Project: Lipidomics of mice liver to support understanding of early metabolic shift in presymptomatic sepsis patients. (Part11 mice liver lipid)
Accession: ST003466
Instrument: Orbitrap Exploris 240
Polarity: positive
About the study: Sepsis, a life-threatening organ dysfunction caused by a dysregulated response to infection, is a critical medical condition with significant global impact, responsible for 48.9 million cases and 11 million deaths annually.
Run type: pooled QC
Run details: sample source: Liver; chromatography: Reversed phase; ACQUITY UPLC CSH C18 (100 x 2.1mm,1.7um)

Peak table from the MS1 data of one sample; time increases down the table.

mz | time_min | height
1123.331 | 9.11 | 4.2e5
1204.829 | 9.11 | 3.8e5
745.558 | 9.12 | 1.5e6
1112.838 | 9.12 | 1.0e6
1490.113 | 9.12 | 8.6e5
770.559 | 9.12 | 5.6e5
753.548 | 9.13 | 1.6e6
787.539 | 9.13 | 8.7e5
918.523 | 9.13 | 7.8e5
386.762 | 9.13 | 7.3e5
841.528 | 9.13 | 7.3e5
1479.621 | 9.13 | 6.6e5
1488.103 | 9.13 | 5.7e5
891.536 | 9.13 | 4.8e5
716.409 | 9.13 | 3.9e5
790.533 | 9.13 | 3.5e5
824.541 | 9.15 | 1.8e6
818.524 | 9.15 | 1.7e6
757.052 | 9.15 | 1.6e6
789.620 | 9.15 | 1.0e6
807.659 | 9.15 | 8.2e5
1120.321 | 9.15 | 8.2e5
1480.120 | 9.15 | 5.8e5
893.538 | 9.15 | 5.5e5
763.545 | 9.15 | 4.8e5
840.576 | 9.16 | 1.1e6
1484.103 | 9.16 | 1.1e6
1491.116 | 9.16 | 6.0e5
1154.317 | 9.16 | 4.8e5
822.537 | 9.16 | 4.1e5
350.254 | 9.16 | 2.2e5
886.513 | 9.17 | 7.6e5
1112.339 | 9.17 | 6.9e5
814.512 | 9.17 | 6.0e5
802.542 | 9.17 | 4.0e5
282.905 | 9.17 | 3.2e5
870.484 | 9.17 | 2.7e5
788.614 | 9.18 | 1.9e6
762.545 | 9.18 | 9.7e5
890.529 | 9.18 | 9.7e5
862.622 | 9.18 | 8.1e5
528.411 | 9.18 | 2.2e5
490.425 | 9.19 | 8.8e5
828.588 | 9.19 | 5.5e5
473.399 | 9.19 | 3.3e5
882.603 | 9.19 | 3.2e5
424.364 | 9.19 | 1.9e5
546.488 | 9.20 | 4.1e5
948.480 | 9.20 | 2.8e5
815.513 | 9.20 | 2.5e5
788.493 | 9.21 | 3.6e5
823.635 | 9.21 | 2.6e5
781.557 | 9.21 | 2.5e5
855.526 | 9.21 | 2.4e5
518.458 | 9.22 | 6.0e5
451.741 | 9.22 | 2.9e5
786.589 | 9.22 | 2.2e5
543.339 | 9.22 | 2.1e5
770.062 | 9.23 | 3.9e5
222.112 | 9.23 | 2.1e5
228.105 | 9.23 | 1.9e5
532.473 | 9.23 | 1.8e5
1494.149 | 9.24 | 2.7e5
776.561 | 9.25 | 3.9e5
484.385 | 9.25 | 2.3e5
586.523 | 9.25 | 2.2e5
1215.747 | 9.27 | 3.0e5
766.541 | 9.27 | 2.7e5
790.577 | 9.27 | 2.6e5
594.242 | 9.27 | 1.8e5
774.542 | 9.28 | 6.0e5
1194.819 | 9.29 | 5.0e5
759.070 | 9.29 | 2.4e5
660.487 | 9.29 | 1.8e5
452.395 | 9.29 | 1.8e5
924.268 | 9.30 | 2.9e5
236.168 | 9.30 | 2.2e5
778.571 | 9.30 | 2.1e5
804.622 | 9.30 | 1.8e5
496.422 | 9.31 | 2.2e5
1172.845 | 9.32 | 2.7e5
767.552 | 9.32 | 2.0e5
804.487 | 9.32 | 2.0e5
288.922 | 9.32 | 1.8e5
896.498 | 9.33 | 3.2e5
819.642 | 9.33 | 2.5e5
780.557 | 9.34 | 6.0e5
400.272 | 9.34 | 4.0e5
465.250 | 9.34 | 2.1e5
848.046 | 9.35 | 3.3e5
863.637 | 9.35 | 2.3e5
258.098 | 9.35 | 2.0e5
776.557 | 9.36 | 8.8e5
760.235 | 9.36 | 2.7e5
1173.849 | 9.36 | 2.7e5
792.551 | 9.36 | 1.8e5
761.680 | 9.38 | 1.1e6
867.542 | 9.38 | 6.7e5
707.580 | 9.38 | 5.5e5
801.548 | 9.38 | 4.5e5
